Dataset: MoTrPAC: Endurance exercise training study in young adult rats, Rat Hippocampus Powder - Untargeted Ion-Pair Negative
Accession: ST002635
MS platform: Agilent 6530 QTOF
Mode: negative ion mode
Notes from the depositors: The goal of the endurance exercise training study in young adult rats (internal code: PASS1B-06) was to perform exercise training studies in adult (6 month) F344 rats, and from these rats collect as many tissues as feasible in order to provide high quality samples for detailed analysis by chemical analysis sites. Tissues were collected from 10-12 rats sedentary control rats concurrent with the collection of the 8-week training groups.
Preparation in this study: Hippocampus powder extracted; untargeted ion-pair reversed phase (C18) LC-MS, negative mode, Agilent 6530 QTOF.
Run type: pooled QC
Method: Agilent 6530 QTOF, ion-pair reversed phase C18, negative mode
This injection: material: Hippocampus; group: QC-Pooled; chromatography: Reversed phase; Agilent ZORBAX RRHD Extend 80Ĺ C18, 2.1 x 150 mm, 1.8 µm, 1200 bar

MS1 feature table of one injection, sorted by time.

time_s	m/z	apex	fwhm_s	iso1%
517	879.039	1.3e3	11	-
517	611.006	1.2e3	7	-
518	516.012	4.1e3	12	-
518	507.020	1.8e3	14	-
518	1185.101	1.5e3	8	-
519	915.109	3.8e3	6	51
519	885.054	2.9e3	13	-
519	535.019	2.6e3	14	-
519	937.091	2.4e3	5	-
519	453.015	1.7e3	10	-
520	568.046	3.7e3	6	-
520	532.044	3.6e3	15	-
520	614.046	1.9e3	11	-
520	1011.310	1.7e3	14	72
520	537.993	1.7e3	7	-
520	617.021	1.5e3	18	-
520	690.032	1.3e3	10	-
522	600.989	1.8e3	16	-
523	130.945	1.9e3	10	-
523	463.009	1.3e3	8	-
523	59.015	1.3e3	21	-
525	1037.930	3.1e3	4	-
525	1062.017	3.0e3	3	-
525	955.971	2.6e3	4	-
525	957.968	1.6e3	4	-
525	996.014	1.5e3	5	-
525	143.992	1.3e3	3	-
525	141.017	1.3e3	13	-
526	685.964	1.3e3	16	-
528	381.008	1.3e3	18	-
529	132.924	1.4e3	6	-
529	422.998	1.3e3	17	-
530	390.134	3.9e3	7	33
530	737.196	1.9e3	6	31
532	610.149	1.6e3	7	-
533	463.012	1.4e3	14	-
534	580.138	1.5e3	6	-
537	632.101	2.5e3	6	-
537	602.091	2.4e3	8	41
537	682.181	1.7e3	8	-
537	444.145	1.6e3	7	35
538	328.046	3.0e3	5	-
539	1002.171	5.2e3	4	-
539	636.128	3.2e3	13	-
539	731.104	2.2e3	3	-
539	677.092	2.1e3	4	-
539	506.157	2.0e3	5	-
539	651.096	1.6e3	13	-
539	619.154	1.6e3	4	-
539	569.177	1.5e3	6	-
539	963.184	1.3e3	6	-
540	306.077	2.2e3	9	-
540	593.135	1.5e3	7	-
540	845.361	1.3e3	9	-
540	871.174	1.2e3	11	-
541	1091.254	2.1e3	9	82
542	652.171	5.7e3	8	30
542	63.162	1.3e3	6	-
543	261.073	2.9e3	7	-
544	667.065	2.8e3	11	42
544	917.223	2.1e3	7	89
544	482.102	1.6e3	10	-
545	275.089	2.5e3	6	-
546	844.358	2.4e3	11	-
546	395.088	2.1e3	5	-
546	661.127	1.9e3	7	50
546	939.202	1.9e3	6	-
546	574.119	1.3e3	10	-
547	1166.273	2.8e3	5	69
547	247.058	2.2e3	5	-
547	974.204	2.1e3	13	48
547	303.119	2.0e3	3	-
547	1007.241	2.0e3	5	-
547	795.177	1.7e3	8	-
547	650.099	1.7e3	8	-
547	677.091	1.6e3	6	-
547	881.192	1.3e3	6	-
547	671.072	1.3e3	9	-
548	740.087	1.3e3	5	-
550	279.010	2.3e3	6	-
550	497.102	2.1e3	9	-
550	498.106	1.3e3	9	-
551	1038.022	5.1e3	7	25
551	117.020	4.4e3	8	-
551	397.037	3.1e3	5	22
551	966.211	1.4e3	7	-
551	1148.218	1.4e3	4	83
551	739.201	1.4e3	5	-
551	257.028	1.3e3	6	-
553	1033.216	5.1e3	6	37
553	320.063	3.4e3	9	-
553	866.143	2.8e3	8	37
553	564.065	1.6e3	6	-
554	1055.197	5.2e3	6	43
554	865.117	5.2e3	5	-
554	843.137	4.6e3	4	-
554	236.024	4.0e3	5	-
554	1077.176	3.0e3	6	35
554	768.128	2.7e3	7	-
554	887.097	2.6e3	4	-
